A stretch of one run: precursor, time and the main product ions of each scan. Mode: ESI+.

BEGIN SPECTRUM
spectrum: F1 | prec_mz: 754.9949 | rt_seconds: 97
m/e	Abund (%)
104.1074	6
184.0709	9
386.0670	2
459.2452	13
478.3278	8
494.7452	1
496.3398	57
497.3384	4
507.3178	3
518.3199	56
642.3063	2
701.3690	2
754.9911	100
END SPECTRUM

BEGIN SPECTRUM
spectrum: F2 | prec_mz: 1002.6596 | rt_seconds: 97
m/e	Abund (%)
104.1074	1
184.0732	1
478.3288	1
496.3370	6
510.3525	1
518.3213	3
534.2897	1
754.9926	1
910.5405	1
991.6699	12
999.4395	1
1002.6577	100
END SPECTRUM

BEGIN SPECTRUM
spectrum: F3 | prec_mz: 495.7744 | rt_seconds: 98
m/e	Abund (%)
86.0978	5
104.1077	23
124.9998	7
166.0631	2
184.0738	100
258.1110	3
313.2747	7
419.2570	3
478.3296	39
END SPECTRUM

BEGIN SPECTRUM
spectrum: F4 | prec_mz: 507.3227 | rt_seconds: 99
m/e	Abund (%)
104.1081	7
184.0729	7
240.0991	2
313.2733	3
342.1890	2
385.2042	2
459.2489	18
462.2837	7
477.7916	2
478.3301	19
480.2914	5
496.3398	40
498.3173	5
507.3239	100
END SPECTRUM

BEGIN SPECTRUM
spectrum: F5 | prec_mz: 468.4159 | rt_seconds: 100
m/e	Abund (%)
89.0609	14
133.0856	22
177.1111	11
195.1233	3
239.1483	3
283.1761	100
451.3646	30
END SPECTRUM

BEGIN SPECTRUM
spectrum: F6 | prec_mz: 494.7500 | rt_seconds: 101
m/e	Abund (%)
88.1122	16
165.0335	11
183.0384	9
184.0729	49
184.0882	11
228.9990	19
229.0098	19
431.3486	10
435.1699	100
464.2681	11
477.2191	46
477.3042	11
477.3690	9
477.3806	10
END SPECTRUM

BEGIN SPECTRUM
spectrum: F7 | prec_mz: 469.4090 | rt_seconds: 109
m/e	Abund (%)
89.0605	20
133.0858	24
134.0873	7
153.1237	5
177.1117	13
196.1441	5
239.1462	6
283.1745	80
284.1779	100
328.3010	4
415.3513	13
433.3688	15
439.7463	11
452.3677	66
END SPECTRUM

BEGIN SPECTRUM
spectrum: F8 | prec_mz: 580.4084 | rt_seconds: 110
m/e	Abund (%)
104.1074	2
184.0729	13
504.3459	7
522.3562	100
580.4037	12
END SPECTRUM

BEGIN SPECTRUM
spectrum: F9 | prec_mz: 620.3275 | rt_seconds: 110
m/e	Abund (%)
104.1068	4
162.9464	1
184.0734	4
321.2061	2
445.1986	3
457.2055	4
475.2201	1
501.2313	4
504.2783	8
522.3504	1
560.3013	11
590.3216	1
603.4037	1
620.3228	100
END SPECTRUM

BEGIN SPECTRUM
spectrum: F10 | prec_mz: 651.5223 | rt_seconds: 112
m/e	Abund (%)
59.0640	12
184.0735	3
185.0747	1
319.1992	2
371.2078	4
371.2310	2
522.3583	3
591.4393	4
633.1515	1
651.5313	100
END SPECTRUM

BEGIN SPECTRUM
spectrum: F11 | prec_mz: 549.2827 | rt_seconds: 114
m/e	Abund (%)
59.0628	10
104.1086	3
105.1089	1
119.0866	1
184.0734	16
185.0748	3
435.1612	3
437.1867	1
489.2548	2
489.3594	2
490.2370	9
531.3581	11
532.2699	2
549.2895	100
END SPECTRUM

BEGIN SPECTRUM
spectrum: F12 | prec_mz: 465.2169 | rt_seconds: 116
m/e	Abund (%)
119.0854	12
197.0722	9
220.1237	31
223.1482	12
225.0693	6
235.1479	100
237.1632	29
259.0128	8
281.1061	7
299.1151	6
313.1340	11
331.1459	69
448.3535	8
465.2205	28
END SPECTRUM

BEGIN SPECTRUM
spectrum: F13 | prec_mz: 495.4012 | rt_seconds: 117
m/e	Abund (%)
179.1432	6
215.0781	6
335.2606	7
431.3650	13
435.1695	6
441.3615	21
441.3858	18
442.3400	24
459.3911	42
460.3749	8
477.1826	21
477.3966	82
478.1976	6
495.4045	100
END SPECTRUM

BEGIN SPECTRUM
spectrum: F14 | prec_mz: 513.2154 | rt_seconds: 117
m/e	Abund (%)
104.1076	3
184.0723	8
185.0764	6
186.0754	5
393.1797	2
457.1518	100
460.3833	3
461.9530	2
478.3909	2
495.3474	6
496.4041	3
513.2139	35
END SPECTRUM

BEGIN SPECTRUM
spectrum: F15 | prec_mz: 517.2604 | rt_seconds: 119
m/e	Abund (%)
104.1086	13
119.0852	8
133.0662	2
161.0167	3
327.2798	3
328.2942	14
414.2785	2
457.1853	3
457.2875	16
458.2912	100
517.2587	31
END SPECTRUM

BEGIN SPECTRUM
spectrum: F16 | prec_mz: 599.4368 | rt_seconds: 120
m/e	Abund (%)
104.1070	18
184.0727	37
219.1748	20
319.1951	100
435.1677	25
436.2526	33
470.2259	19
510.3635	19
511.3620	22
512.3612	92
512.3780	21
526.2940	48
529.3287	36
539.3640	34
END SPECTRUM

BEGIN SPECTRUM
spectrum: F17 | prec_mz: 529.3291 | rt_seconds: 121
m/e	Abund (%)
104.1074	11
162.9470	3
236.9829	2
327.2894	5
329.2044	6
330.2069	4
433.2038	3
445.1938	2
463.2097	3
473.1331	6
492.2680	6
492.3447	12
499.7874	6
529.3276	100
END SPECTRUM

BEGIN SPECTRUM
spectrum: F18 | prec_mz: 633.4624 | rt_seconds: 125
m/e	Abund (%)
102.1267	4
341.0067	1
498.1497	2
531.2773	2
557.1583	2
557.1748	1
571.1549	1
571.1880	3
573.3398	1
615.1646	2
615.4219	1
616.1751	32
616.5218	1
633.4544	100
END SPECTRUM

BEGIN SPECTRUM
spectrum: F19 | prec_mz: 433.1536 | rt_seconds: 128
m/e	Abund (%)
57.0718	2
147.0195	2
147.1156	4
159.0797	2
215.1419	5
223.0505	9
243.1722	2
244.9958	5
271.2045	5
279.1142	7
321.0280	16
335.1764	13
377.0891	34
433.1537	100
END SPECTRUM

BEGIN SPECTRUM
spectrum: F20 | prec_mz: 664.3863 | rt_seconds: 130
m/e	Abund (%)
105.0693	6
184.0733	6
219.1729	4
259.1665	5
265.1019	6
295.1168	7
517.2150	10
527.2883	3
535.2299	24
573.2770	3
591.2836	4
591.3047	5
647.3599	100
664.3900	76
END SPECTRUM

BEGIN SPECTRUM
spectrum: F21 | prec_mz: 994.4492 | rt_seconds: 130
m/e	Abund (%)
377.0931	21
433.1523	50
489.2132	100
506.2392	39
865.3006	16
921.3614	11
977.4258	14
994.4530	41
END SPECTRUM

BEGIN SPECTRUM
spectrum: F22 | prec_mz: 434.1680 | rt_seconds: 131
m/e	Abund (%)
147.0187	15
147.1159	13
148.1171	15
216.1448	16
223.0502	11
224.0573	15
244.9959	19
272.2111	34
280.1141	20
321.0291	42
322.0340	37
336.1811	54
377.0891	41
378.0936	100
END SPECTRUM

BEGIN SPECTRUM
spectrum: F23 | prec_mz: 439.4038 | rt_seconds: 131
m/e	Abund (%)
89.0605	23
90.0639	4
133.0860	27
134.0894	11
151.0990	3
177.1127	6
178.1154	4
195.1205	3
196.1237	2
239.1490	100
240.1524	90
319.1955	2
421.3544	3
422.3556	88
END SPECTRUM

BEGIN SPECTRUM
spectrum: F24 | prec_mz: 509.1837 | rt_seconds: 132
m/e	Abund (%)
104.1076	15
184.0741	11
223.0497	9
323.0360	8
324.0403	4
378.0889	5
379.0983	17
380.1057	14
397.0567	6
435.1645	9
436.1638	11
453.1188	17
492.2266	34
509.1841	100
END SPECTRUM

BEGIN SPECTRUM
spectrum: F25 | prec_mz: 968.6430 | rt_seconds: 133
m/e	Abund (%)
239.1487	16
421.3500	19
438.3795	100
546.3529	2
554.2639	2
651.4057	3
652.4063	3
846.6403	3
848.6047	3
908.3785	3
908.6977	4
END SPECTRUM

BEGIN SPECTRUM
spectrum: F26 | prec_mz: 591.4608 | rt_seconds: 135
m/e	Abund (%)
59.0624	10
102.1292	2
289.1465	4
307.1587	2
339.2496	10
472.3094	2
531.1628	3
531.3311	4
531.3774	15
538.4290	2
556.4421	7
573.4460	3
574.4495	7
591.4567	100
END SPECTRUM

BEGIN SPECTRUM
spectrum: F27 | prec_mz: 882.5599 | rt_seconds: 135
m/e	Abund (%)
195.1217	32
377.3224	52
394.3526	100
531.2823	11
532.2737	21
532.2948	5
533.2806	14
546.3508	4
549.3082	6
550.3036	24
554.2588	4
626.3422	8
822.5405	18
882.5478	14
END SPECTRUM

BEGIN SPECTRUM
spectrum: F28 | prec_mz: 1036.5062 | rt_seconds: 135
m/e	Abund (%)
119.0854	3
307.1198	2
397.1977	5
411.1820	3
489.2204	2
531.2702	100
548.2995	42
562.3209	3
1036.5032	33
END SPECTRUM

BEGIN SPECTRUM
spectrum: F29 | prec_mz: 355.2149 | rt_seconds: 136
m/e	Abund (%)
295.1940	100
313.2061	47
331.2181	5
355.2146	11
END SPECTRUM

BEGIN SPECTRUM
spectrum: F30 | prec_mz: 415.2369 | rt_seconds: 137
m/e	Abund (%)
295.1943	100
313.2039	47
331.2145	5
355.2137	22
355.2494	2
373.2274	9
END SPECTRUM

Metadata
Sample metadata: method: reversed phase LC-QTOF; run type: pooled QC
Title: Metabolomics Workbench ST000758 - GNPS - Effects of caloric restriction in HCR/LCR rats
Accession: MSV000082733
